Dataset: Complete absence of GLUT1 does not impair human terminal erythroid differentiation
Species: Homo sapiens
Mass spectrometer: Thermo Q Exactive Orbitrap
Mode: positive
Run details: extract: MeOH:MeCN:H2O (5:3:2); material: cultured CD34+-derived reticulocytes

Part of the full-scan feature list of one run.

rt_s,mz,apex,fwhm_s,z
219,506.0187,1.3e4,2,-
219,890.5400,1.0e4,11,1
219,256.8205,7.9e3,8,-
219,471.3442,7.8e3,3,-
219,212.1361,6.3e3,34,-
219,113.9640,5.9e3,4,-
220,100.0636,2.0e5,4,-
220,85.0767,1.7e5,6,-
220,99.0558,1.6e5,8,-
220,72.0691,1.3e5,4,-
220,179.0926,1.3e5,6,-
220,140.0818,1.2e5,8,-
220,163.0977,7.7e4,8,-
220,111.0920,7.4e4,11,-
220,122.0715,7.0e4,6,-
220,126.1027,6.5e4,6,-
220,110.0716,4.3e4,6,-
220,95.0610,3.2e4,5,-
220,153.1134,2.8e4,6,-
220,137.0821,2.6e4,10,-
220,124.0507,2.4e4,10,-
220,68.0504,2.2e4,7,-
220,155.1290,1.9e4,9,-
220,107.0608,1.9e4,4,-
220,167.1290,1.4e4,8,-
220,135.0791,1.3e4,7,-
220,112.0509,1.3e4,7,-
220,194.1399,9.7e3,5,-
220,197.1032,8.8e3,6,-
220,429.0884,7.0e3,6,-
220,449.3619,1.7e4,3,-
220,175.0980,9.5e3,8,-
220,341.0177,5.6e3,4,-
221,725.5200,1.0e5,3,2
221,727.9974,3.8e4,3,2
221,641.4782,1.8e4,6,1
221,383.3304,1.5e4,3,-
221,169.1447,7.6e3,6,-
221,908.7747,6.4e3,5,-
221,810.5239,5.9e3,4,-
221,171.1379,5.4e3,3,-
221,385.3460,1.4e5,4,1
221,426.3724,1.7e4,4,-
221,809.6657,8.9e3,3,1
221,133.1013,6.6e3,2,-
221,145.1011,6.5e3,2,-
222,703.5066,9.8e4,3,2
222,705.9842,4.0e4,3,2
222,788.5096,7.9e3,7,-
222,738.5062,7.1e3,6,-
222,462.1459,1.5e5,4,1
222,445.1195,6.8e4,5,1
222,483.0753,1.8e4,4,-
222,476.3283,1.5e4,2,-
222,459.3017,9.5e3,2,-
222,708.4618,7.7e3,2,-
223,481.2837,8.9e3,2,-
223,100.0398,7.6e3,9,-
223,135.1168,5.9e3,13,-
223,934.6387,2.3e5,3,1
223,467.1015,1.6e5,4,1
223,82.9456,1.3e5,14,-
223,681.4934,1.1e5,3,2
223,683.9713,4.4e4,2,2
223,962.6703,3.8e4,2,1
223,415.1744,2.0e4,3,-
223,686.9501,9.3e3,2,-
223,215.0890,7.8e3,35,-
224,74.0973,2.4e5,36,1
224,184.8888,1.8e5,2,-
224,101.0715,1.8e5,25,-
224,130.1591,1.2e5,2,-
224,107.9672,1.2e5,2,-
224,162.9068,1.0e5,3,-
224,243.9414,6.5e4,2,-
224,87.0923,5.8e4,3,-
224,206.8937,5.2e4,3,-
224,326.8770,4.8e4,4,-
224,115.1233,4.4e4,4,-
224,190.9017,4.4e4,3,-
224,118.1229,4.3e4,3,-
224,97.0765,4.2e4,3,-
224,204.0978,3.8e4,13,-
224,135.0029,3.8e4,12,-
224,258.1461,3.7e4,35,-
224,141.0657,3.4e4,3,-
224,128.1183,3.2e4,3,-
224,180.1018,2.8e4,11,-
224,141.1024,2.5e4,33,-
224,116.0821,2.1e4,4,-
224,161.0821,1.8e4,6,-
224,310.8344,1.8e4,2,-
224,116.1073,1.7e4,10,-
224,123.0919,1.7e4,34,-
224,213.0869,1.7e4,35,-
224,72.0452,1.5e4,8,-
224,150.9322,1.3e4,3,-
224,125.0843,1.2e4,4,-
224,132.9872,1.1e4,12,-
224,146.1175,9.4e3,4,-
